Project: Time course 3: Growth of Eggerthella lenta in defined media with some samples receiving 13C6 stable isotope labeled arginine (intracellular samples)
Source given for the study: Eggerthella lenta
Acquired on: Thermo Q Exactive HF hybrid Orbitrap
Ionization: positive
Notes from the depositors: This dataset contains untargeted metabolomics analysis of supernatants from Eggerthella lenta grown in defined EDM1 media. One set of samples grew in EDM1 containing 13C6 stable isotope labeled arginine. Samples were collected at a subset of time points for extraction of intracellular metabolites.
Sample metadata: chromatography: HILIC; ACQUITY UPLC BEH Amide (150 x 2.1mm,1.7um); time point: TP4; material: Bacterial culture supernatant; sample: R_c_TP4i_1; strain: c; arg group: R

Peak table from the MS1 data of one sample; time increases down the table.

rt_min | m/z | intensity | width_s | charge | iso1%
11.16 | 74.0601 | 3.0e5 | 19 | - | -
11.16 | 61.0399 | 2.4e5 | 5 | - | -
11.16 | 218.1534 | 6.6e4 | 101 | - | -
11.16 | 228.2324 | 4.1e4 | 3 | - | -
11.16 | 117.0659 | 3.5e4 | 44 | - | -
11.16 | 169.0972 | 3.5e4 | 27 | - | -
11.17 | 105.0448 | 2.5e5 | 55 | - | -
11.17 | 227.2196 | 3.7e4 | 12 | - | -
11.17 | 156.1021 | 3.2e4 | 10 | - | -
11.18 | 214.1456 | 3.4e5 | 9 | 1 | 13
11.18 | 86.0601 | 3.2e5 | 6 | - | -
11.18 | 97.9689 | 3.0e5 | 87 | - | -
11.18 | 198.1814 | 1.6e5 | 10 | - | -
11.18 | 158.0208 | 6.6e4 | 9 | - | -
11.18 | 200.0743 | 5.9e4 | 14 | - | -
11.18 | 215.0775 | 5.3e4 | 15 | - | -
11.18 | 214.1354 | 5.2e4 | 9 | - | -
11.18 | 159.1211 | 3.2e4 | 20 | - | -
11.18 | 170.1174 | 3.1e4 | 29 | - | -
11.19 | 214.0292 | 2.1e5 | 6 | - | -
11.19 | 606.3707 | 7.1e4 | 25 | - | -
11.19 | 196.2188 | 5.4e4 | 20 | - | -
11.19 | 562.8455 | 4.1e4 | 33 | - | -
11.19 | 304.8931 | 3.7e4 | 22 | - | -
11.20 | 198.1770 | 2.5e5 | 19 | - | -
11.20 | 197.1681 | 7.1e4 | 7 | - | -
11.21 | 128.0193 | 3.3e4 | 15 | - | -
11.21 | 196.9432 | 3.1e4 | 7 | - | -
11.22 | 105.0700 | 1.4e5 | 37 | - | -
11.22 | 216.0809 | 1.4e5 | 18 | - | -
11.22 | 215.1045 | 1.1e5 | 7 | - | -
11.22 | 195.1233 | 4.3e4 | 13 | - | -
11.23 | 214.0704 | 4.1e5 | 27 | - | -
11.23 | 214.0319 | 4.0e5 | 63 | 1 | 12
11.23 | 214.1158 | 2.0e5 | 7 | - | -
11.23 | 158.0240 | 1.8e5 | 6 | - | -
11.23 | 231.1109 | 1.6e5 | 31 | - | -
11.23 | 214.0601 | 1.3e5 | 17 | - | -
11.23 | 214.1226 | 1.0e5 | 13 | - | -
11.24 | 213.9749 | 5.6e4 | 25 | - | -
